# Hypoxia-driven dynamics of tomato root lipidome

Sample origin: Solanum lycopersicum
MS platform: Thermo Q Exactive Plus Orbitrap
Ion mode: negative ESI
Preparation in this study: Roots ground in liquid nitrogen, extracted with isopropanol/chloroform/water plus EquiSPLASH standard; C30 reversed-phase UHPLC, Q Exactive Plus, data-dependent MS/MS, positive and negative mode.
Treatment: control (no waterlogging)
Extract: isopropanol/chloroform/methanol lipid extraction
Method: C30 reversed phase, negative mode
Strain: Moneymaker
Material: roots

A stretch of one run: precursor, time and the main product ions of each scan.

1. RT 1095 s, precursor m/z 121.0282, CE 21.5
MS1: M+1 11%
x=75.0074 y=25 / x=94.0284 y=38 / x=121.0282 y=1000

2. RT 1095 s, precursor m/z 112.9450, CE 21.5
x=68.9942 y=1000

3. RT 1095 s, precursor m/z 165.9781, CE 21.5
x=70.9920 y=108 / x=165.9780 y=1000

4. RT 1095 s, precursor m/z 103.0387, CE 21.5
x=57.0331 y=1000 / x=59.0486 y=256 / x=99.9242 y=280 / x=100.9244 y=298 / x=103.0387 y=408

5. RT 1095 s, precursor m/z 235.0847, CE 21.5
x=52.0027 y=166 / x=70.9365 y=951 / x=79.9988 y=172 / x=90.9321 y=566 / x=102.9321 y=255 / x=103.9188 y=254 / x=128.9845 y=283 / x=145.0154 y=1000 / x=146.9590 y=628 / x=173.0112 y=266 / x=178.0403 y=186 / x=186.1222 y=179 / x=202.9396 y=374

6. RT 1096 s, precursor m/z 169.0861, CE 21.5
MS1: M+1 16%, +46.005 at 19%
x=58.9481 y=39 / x=71.0487 y=49 / x=97.0644 y=93 / x=125.0593 y=59 / x=125.0959 y=1000 / x=169.0863 y=422

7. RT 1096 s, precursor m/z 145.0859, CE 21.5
x=71.0163 y=30 / x=99.9243 y=48 / x=100.9322 y=653 / x=101.0594 y=31 / x=101.9323 y=58 / x=115.9194 y=1000 / x=116.9195 y=91 / x=116.9272 y=47

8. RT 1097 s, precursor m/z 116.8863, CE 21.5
x=73.0280 y=76 / x=99.9244 y=1000 / x=100.9244 y=138 / x=116.8887 y=56

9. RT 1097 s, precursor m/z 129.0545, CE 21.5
x=69.9173 y=513 / x=69.9214 y=1000 / x=84.9375 y=238 / x=85.0280 y=622 / x=99.9246 y=782 / x=101.0232 y=207 / x=129.0548 y=327

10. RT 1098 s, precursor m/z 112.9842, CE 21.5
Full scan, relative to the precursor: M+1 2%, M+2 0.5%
x=68.9943 y=1000 / x=112.9843 y=97

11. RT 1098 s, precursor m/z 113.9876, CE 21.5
x=57.0330 y=32 / x=59.0486 y=31 / x=68.9942 y=1000 / x=69.9976 y=909 / x=71.0403 y=75 / x=97.9299 y=269 / x=113.9876 y=195

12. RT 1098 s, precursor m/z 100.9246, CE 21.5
x=99.9244 y=286 / x=100.9008 y=7 / x=100.9246 y=282 / x=100.9322 y=1000 / x=100.9670 y=8

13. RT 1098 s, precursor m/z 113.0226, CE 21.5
x=68.9942 y=1000

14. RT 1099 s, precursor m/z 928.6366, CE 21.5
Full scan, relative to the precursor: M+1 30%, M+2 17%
x=68.9940 y=94 / x=112.9843 y=1000

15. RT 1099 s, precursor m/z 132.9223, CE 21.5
x=100.9322 y=93 / x=115.9194 y=1000 / x=116.9196 y=47 / x=132.9222 y=200

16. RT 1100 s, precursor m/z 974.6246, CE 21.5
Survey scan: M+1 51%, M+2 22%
x=100.9322 y=180 / x=115.9194 y=410 / x=158.9745 y=1000

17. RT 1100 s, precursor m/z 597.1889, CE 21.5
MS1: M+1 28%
x=100.9323 y=173 / x=112.9841 y=133 / x=115.9193 y=443 / x=158.9746 y=1000 / x=170.0280 y=32

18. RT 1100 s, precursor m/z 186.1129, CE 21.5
x=99.9242 y=36 / x=105.9679 y=32 / x=125.0959 y=520 / x=142.8970 y=133 / x=158.8918 y=210 / x=186.1128 y=1000

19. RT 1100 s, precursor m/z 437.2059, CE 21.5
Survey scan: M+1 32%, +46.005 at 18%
x=62.8991 y=39 / x=104.1227 y=38 / x=112.9843 y=1000 / x=131.9630 y=39 / x=288.1490 y=40

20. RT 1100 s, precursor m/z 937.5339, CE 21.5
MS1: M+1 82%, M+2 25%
x=70.8881 y=182 / x=77.9115 y=44 / x=158.8604 y=44 / x=200.1246 y=38 / x=493.9305 y=42 / x=541.2111 y=183 / x=600.1275 y=44 / x=937.5342 y=1000

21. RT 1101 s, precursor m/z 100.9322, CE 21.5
x=99.9244 y=291 / x=100.8961 y=7 / x=100.9246 y=276 / x=100.9322 y=1000 / x=100.9649 y=7

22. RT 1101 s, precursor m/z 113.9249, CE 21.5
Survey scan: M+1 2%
x=68.9943 y=543 / x=69.9976 y=458 / x=97.9299 y=136 / x=113.9249 y=1000

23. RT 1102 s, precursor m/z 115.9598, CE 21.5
x=70.8996 y=76 / x=99.9244 y=1000 / x=115.9574 y=55

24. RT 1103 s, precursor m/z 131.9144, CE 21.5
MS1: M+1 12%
x=99.9243 y=60 / x=100.9321 y=64 / x=115.9194 y=1000

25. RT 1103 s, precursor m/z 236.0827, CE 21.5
x=51.0733 y=62 / x=87.9238 y=81 / x=91.9297 y=215 / x=103.9186 y=259 / x=107.9252 y=95 / x=131.1704 y=68 / x=145.9294 y=101 / x=168.0583 y=79 / x=174.0086 y=175 / x=176.0246 y=857 / x=178.0399 y=1000 / x=190.9279 y=106 / x=203.9414 y=103 / x=236.0825 y=205

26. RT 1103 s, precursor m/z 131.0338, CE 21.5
x=59.0122 y=49 / x=69.0331 y=39 / x=85.0645 y=81 / x=87.0436 y=254 / x=98.9379 y=72 / x=99.9245 y=292 / x=113.9249 y=1000 / x=131.0340 y=127

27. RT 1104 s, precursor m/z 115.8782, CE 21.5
x=99.9244 y=1000

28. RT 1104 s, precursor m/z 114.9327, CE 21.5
x=68.9942 y=158 / x=97.9299 y=92 / x=99.9244 y=742 / x=114.9328 y=1000

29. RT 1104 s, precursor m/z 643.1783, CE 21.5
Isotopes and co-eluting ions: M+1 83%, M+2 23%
x=100.9322 y=238 / x=115.9194 y=439 / x=158.9745 y=1000

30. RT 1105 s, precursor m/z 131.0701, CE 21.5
x=71.0454 y=102 / x=71.0497 y=71 / x=71.0530 y=36 / x=85.0645 y=94 / x=87.0436 y=225 / x=98.9374 y=49 / x=99.9244 y=289 / x=113.9249 y=1000 / x=131.0701 y=174
